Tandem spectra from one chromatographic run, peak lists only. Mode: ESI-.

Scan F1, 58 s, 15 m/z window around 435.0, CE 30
"No.","m/z","интенсивность"
"1","118.9657","70"
"2","130.9826","74"
"3","146.9598","999"
"4","158.9770","64"
"5","172.2635","59"
"6","174.9550","915"
"7","175.9584","72"
"8","225.9580","58"
"9","304.9147","108"
"10","310.8737","96"
"11","358.8694","61"
"12","382.8567","59"
"13","397.8927","57"
"14","410.8503","72"

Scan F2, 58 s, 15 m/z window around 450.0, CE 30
"No.","m/z","интенсивность"
"1","118.9651","122"
"2","146.4362","111"
"3","146.9599","999"
"4","174.9552","836"
"5","179.1911","95"
"6","252.8774","149"
"7","273.6098","99"
"8","304.9148","183"
"9","326.8483","136"
"10","329.3983","105"
"11","354.8419","248"
"12","382.8369","123"
"13","398.8289","110"
"14","435.0567","105"

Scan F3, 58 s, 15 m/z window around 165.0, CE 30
"No.","m/z","интенсивность"
"1","68.9943","65"
"2","102.9873","305"
"3","104.9852","51"
"4","126.8796","240"
"5","128.8769","73"
"6","130.9823","340"
"7","131.9833","57"
"8","132.9797","66"
"9","136.9310","215"
"10","138.9280","68"
"11","154.9462","55"
"12","160.8410","912"
"13","162.8380","999"
"14","164.8351","354"

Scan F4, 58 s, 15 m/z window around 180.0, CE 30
"No.","m/z","интенсивность"
"1","90.9967","348"
"2","118.9649","548"
"3","134.9866","496"
"4","138.9635","72"
"5","146.9600","999"
"6","150.9528","36"
"7","154.9464","30"
"8","154.9587","46"
"9","174.9552","67"
"10","178.9765","94"

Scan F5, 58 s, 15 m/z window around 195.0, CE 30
"No.","m/z","интенсивность"
"1","102.9474","663"
"2","104.9931","423"
"3","132.9881","266"
"4","138.9635","322"
"5","146.9846","422"
"6","148.9832","966"
"7","150.9142","999"
"8","150.9801","244"
"9","154.9587","740"
"10","160.8409","711"
"11","162.8381","615"
"12","168.9247","301"
"13","176.9776","235"
"14","182.9536","498"

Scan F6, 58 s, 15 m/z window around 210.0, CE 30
"No.","m/z","интенсивность"
"1","118.9916","526"
"2","122.9686","228"
"3","125.8716","238"
"4","138.9636","405"
"5","144.0078","191"
"6","146.9844","258"
"7","154.9584","174"
"8","157.8618","232"
"9","162.9816","597"
"10","166.9585","258"
"11","180.9648","999"
"12","181.9657","205"
"13","182.9517","367"
"14","206.9723","169"

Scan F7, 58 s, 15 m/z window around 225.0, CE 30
"No.","m/z","интенсивность"
"1","122.9686","66"
"2","138.9636","602"
"3","140.9597","62"
"4","154.9586","279"
"5","156.9548","68"
"6","166.9585","130"
"7","176.9784","39"
"8","180.9550","72"
"9","182.9536","999"
"10","183.9536","60"
"11","184.8757","56"
"12","184.9491","168"
"13","196.9417","48"
"14","210.9488","184"

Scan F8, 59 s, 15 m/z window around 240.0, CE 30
"No.","m/z","интенсивность"
"1","145.9884","229"
"2","146.9596","158"
"3","146.9846","409"
"4","148.9831","114"
"5","150.9143","999"
"6","152.9797","120"
"7","168.9247","298"
"8","180.9552","391"
"9","182.9527","147"
"10","182.9678","108"
"11","194.9046","115"
"12","196.9707","131"
"13","198.9662","156"
"14","212.9156","294"

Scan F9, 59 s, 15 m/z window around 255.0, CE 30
"No.","m/z","интенсивность"
"1","78.9966","437"
"2","122.9866","385"
"3","138.9637","784"
"4","146.9599","343"
"5","154.9587","314"
"6","166.9588","612"
"7","182.9537","999"
"8","196.9549","560"
"9","210.9036","382"
"10","210.9488","987"
"11","214.9261","394"
"12","228.9594","721"
"13","252.9453","397"
"14","255.2317","293"

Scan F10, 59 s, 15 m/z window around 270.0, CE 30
"No.","m/z","интенсивность"
"1","130.9823","166"
"2","138.9277","79"
"3","146.9601","252"
"4","158.9772","134"
"5","174.9553","142"
"6","179.9592","215"
"7","180.9549","999"
"8","182.9535","206"
"9","182.9713","268"
"10","196.9548","95"
"11","208.9507","84"
"12","226.9605","245"
"13","228.9268","84"
"14","244.9712","168"

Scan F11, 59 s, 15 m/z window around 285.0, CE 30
"No.","m/z","интенсивность"
"1","106.9916","189"
"2","120.9604","311"
"3","130.9823","593"
"4","146.9600","999"
"5","148.9559","170"
"6","158.9773","256"
"7","174.9549","929"
"8","214.9258","675"
"9","216.9214","280"
"10","226.8765","238"
"11","228.9263","456"
"12","230.9227","197"
"13","256.9223","274"
"14","284.9156","188"

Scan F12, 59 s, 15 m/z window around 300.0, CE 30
"No.","m/z","интенсивность"
"1","118.9648","142"
"2","136.9310","42"
"3","146.9599","999"
"4","147.9636","31"
"5","164.9259","35"
"6","174.9550","725"
"7","214.9258","583"
"8","216.9411","37"
"9","232.9361","46"
"10","260.9314","120"
"11","278.9424","89"

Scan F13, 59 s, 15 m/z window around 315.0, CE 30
"No.","m/z","интенсивность"
"1","102.9475","204"
"2","118.9650","172"
"3","146.9373","92"
"4","146.9599","999"
"5","174.9549","746"
"6","182.9529","77"
"7","214.9262","104"
"8","215.9257","94"
"9","216.9234","112"
"10","228.9269","99"
"11","236.9015","71"
"12","240.9281","68"
"13","256.9233","105"
"14","284.9184","55"

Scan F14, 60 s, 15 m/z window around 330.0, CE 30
"No.","m/z","интенсивность"
"1","146.9599","731"
"2","150.9151","837"
"3","150.9533","204"
"4","174.9549","465"
"5","224.8841","510"
"6","236.8834","296"
"7","240.9242","226"
"8","252.8784","999"
"9","255.8792","320"
"10","270.8764","215"
"11","272.8682","219"
"12","296.8712","235"
"13","304.8684","295"
"14","308.8604","231"

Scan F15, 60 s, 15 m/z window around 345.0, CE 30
"No.","m/z","интенсивность"
"1","129.8917","289"
"2","146.9599","395"
"3","180.9649","744"
"4","214.9259","686"
"5","220.9291","386"
"6","248.9231","275"
"7","254.9354","341"
"8","266.9342","576"
"9","268.9311","363"
"10","282.9393","408"
"11","288.8942","999"
"12","310.9252","505"
"13","312.9261","381"
"14","316.8888","817"

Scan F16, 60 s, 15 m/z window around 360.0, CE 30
"No.","m/z","интенсивность"
"1","81.3741","278"
"2","91.7623","249"
"3","146.9605","452"
"4","174.9545","245"
"5","236.9055","999"
"6","254.9422","369"
"7","264.9007","930"
"8","274.8948","590"
"9","279.6357","254"
"10","280.8970","353"
"11","283.5425","254"
"12","298.9202","534"
"13","316.8871","320"
"14","326.9044","803"

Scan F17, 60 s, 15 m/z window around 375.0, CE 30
"No.","m/z","интенсивность"
"1","55.7623","344"
"2","60.7519","303"
"3","65.6263","308"
"4","66.0521","318"
"5","74.3378","281"
"6","82.1337","303"
"7","82.2001","337"
"8","86.7709","326"
"9","98.3500","303"
"10","146.9603","895"
"11","174.9549","369"
"12","236.8841","401"
"13","252.8785","999"
"14","342.8973","442"

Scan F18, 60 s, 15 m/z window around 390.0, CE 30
"No.","m/z","интенсивность"
"1","101.4832","271"
"2","104.9826","370"
"3","139.9738","252"
"4","141.7102","284"
"5","146.9603","999"
"6","148.9563","429"
"7","150.9146","349"
"8","174.9551","642"
"9","178.3079","275"
"10","196.9552","349"
"11","210.9044","371"
"12","225.1552","276"
"13","254.8925","259"
"14","320.4698","294"

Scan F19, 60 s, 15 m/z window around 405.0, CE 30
"No.","m/z","интенсивность"
"1","79.0942","157"
"2","120.9608","443"
"3","130.9827","208"
"4","146.9600","900"
"5","148.9559","999"
"6","174.9552","669"
"7","222.9240","216"
"8","250.9201","346"
"9","278.9158","327"
"10","308.3539","166"
"11","322.7409","170"
"12","325.5580","185"
"13","384.8527","218"
"14","391.0148","190"

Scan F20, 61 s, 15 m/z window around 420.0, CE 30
"No.","m/z","интенсивность"
"1","71.2409","101"
"2","128.9276","102"
"3","146.9597","999"
"4","148.9559","226"
"5","164.9266","159"
"6","166.9231","109"
"7","174.9547","782"
"8","246.5641","98"
"9","247.5851","108"
"10","264.9003","141"
"11","304.9129","115"
"12","311.2623","98"
"13","326.9006","109"
"14","372.2867","110"

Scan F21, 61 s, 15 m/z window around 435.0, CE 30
"No.","m/z","интенсивность"
"1","102.7636","81"
"2","118.9649","118"
"3","130.9824","86"
"4","146.9598","999"
"5","174.9548","823"
"6","203.3113","80"
"7","256.9213","109"
"8","304.9152","134"
"9","310.8739","91"
"10","334.9023","84"
"11","347.3101","85"
"12","382.8579","167"
"13","387.6979","84"
"14","431.2944","84"

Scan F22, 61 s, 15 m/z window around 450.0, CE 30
"No.","m/z","интенсивность"
"1","51.1253","122"
"2","53.2055","124"
"3","63.0804","131"
"4","146.9597","999"
"5","174.9546","980"
"6","215.1243","166"
"7","252.8791","199"
"8","307.6698","189"
"9","354.8419","360"
"10","391.7835","176"
"11","448.1057","173"

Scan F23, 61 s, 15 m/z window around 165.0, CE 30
"No.","m/z","интенсивность"
"1","68.9943","52"
"2","102.9873","257"
"3","104.9852","52"
"4","126.8798","150"
"5","128.8771","57"
"6","130.9823","337"
"7","132.9795","58"
"8","136.9310","228"
"9","138.9282","85"
"10","154.9462","72"
"11","160.8409","999"
"12","162.8380","967"
"13","163.8388","52"
"14","164.8349","337"

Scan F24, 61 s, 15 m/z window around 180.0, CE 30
"No.","m/z","интенсивность"
"1","90.9967","300"
"2","118.9649","646"
"3","134.9866","440"
"4","138.9637","67"
"5","146.9599","999"
"6","154.9461","44"
"7","154.9588","34"
"8","174.9546","61"
"9","178.9766","84"

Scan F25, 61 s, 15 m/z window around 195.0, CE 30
"No.","m/z","интенсивность"
"1","61.9869","179"
"2","102.9474","584"
"3","104.9931","268"
"4","132.9883","175"
"5","146.9846","244"
"6","147.9869","160"
"7","148.9830","573"
"8","150.9143","999"
"9","154.9586","483"
"10","160.8410","889"
"11","162.8378","882"
"12","164.8350","250"
"13","168.9248","350"
"14","182.9535","356"

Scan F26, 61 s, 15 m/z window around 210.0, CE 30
"No.","m/z","интенсивность"
"1","118.9916","342"
"2","122.9686","167"
"3","125.8717","169"
"4","138.9636","324"
"5","144.0077","193"
"6","146.9843","123"
"7","152.9700","168"
"8","154.9584","219"
"9","157.8622","139"
"10","162.9818","364"
"11","166.9585","202"
"12","180.9649","999"
"13","181.9651","188"
"14","182.9537","265"

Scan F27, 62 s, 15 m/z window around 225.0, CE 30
"No.","m/z","интенсивность"
"1","122.9686","59"
"2","138.9635","508"
"3","140.9593","81"
"4","154.9585","258"
"5","156.9544","85"
"6","166.9585","128"
"7","180.9551","95"
"8","182.9537","999"
"9","183.9540","63"
"10","184.8761","79"
"11","184.9489","207"
"12","196.9425","79"
"13","202.8862","84"
"14","210.9486","199"

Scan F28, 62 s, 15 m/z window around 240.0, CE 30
"No.","m/z","интенсивность"
"1","145.9886","183"
"2","146.9845","333"
"3","150.9143","999"
"4","151.9145","109"
"5","152.9798","108"
"6","168.9250","311"
"7","179.9592","98"
"8","180.9552","378"
"9","182.9521","177"
"10","194.9052","112"
"11","194.9264","101"
"12","196.9700","129"
"13","198.9662","127"
"14","212.9151","276"

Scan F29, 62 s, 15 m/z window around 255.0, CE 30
"No.","m/z","интенсивность"
"1","122.9682","359"
"2","122.9867","381"
"3","138.9635","558"
"4","146.9598","454"
"5","166.9584","610"
"6","182.9536","999"
"7","196.9548","380"
"8","210.9037","530"
"9","210.9489","980"
"10","214.9256","751"
"11","219.8441","488"
"12","221.8408","391"
"13","228.9603","755"
"14","255.2316","464"

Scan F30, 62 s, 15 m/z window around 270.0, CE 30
"No.","m/z","интенсивность"
"1","118.9651","135"
"2","130.9824","231"
"3","146.9601","362"
"4","158.9773","138"
"5","174.9552","227"
"6","179.9593","174"
"7","180.9550","999"
"8","182.9536","230"
"9","182.9712","205"
"10","196.9550","115"
"11","214.9259","107"
"12","226.9614","343"
"13","228.9277","119"
"14","244.9720","141"

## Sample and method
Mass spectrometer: Thermo Q Exactive Orbitrap
Sample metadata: run type: standard; material: small molecule standard mixes; method: negative ion mode, C18 reversed phase; chromatography: Reversed phase; Thermo Hypersil GOLD aQ C18 (100 x 2.1mm,1.9um); sample source: standards (STD); pulldowngroup: standards
Data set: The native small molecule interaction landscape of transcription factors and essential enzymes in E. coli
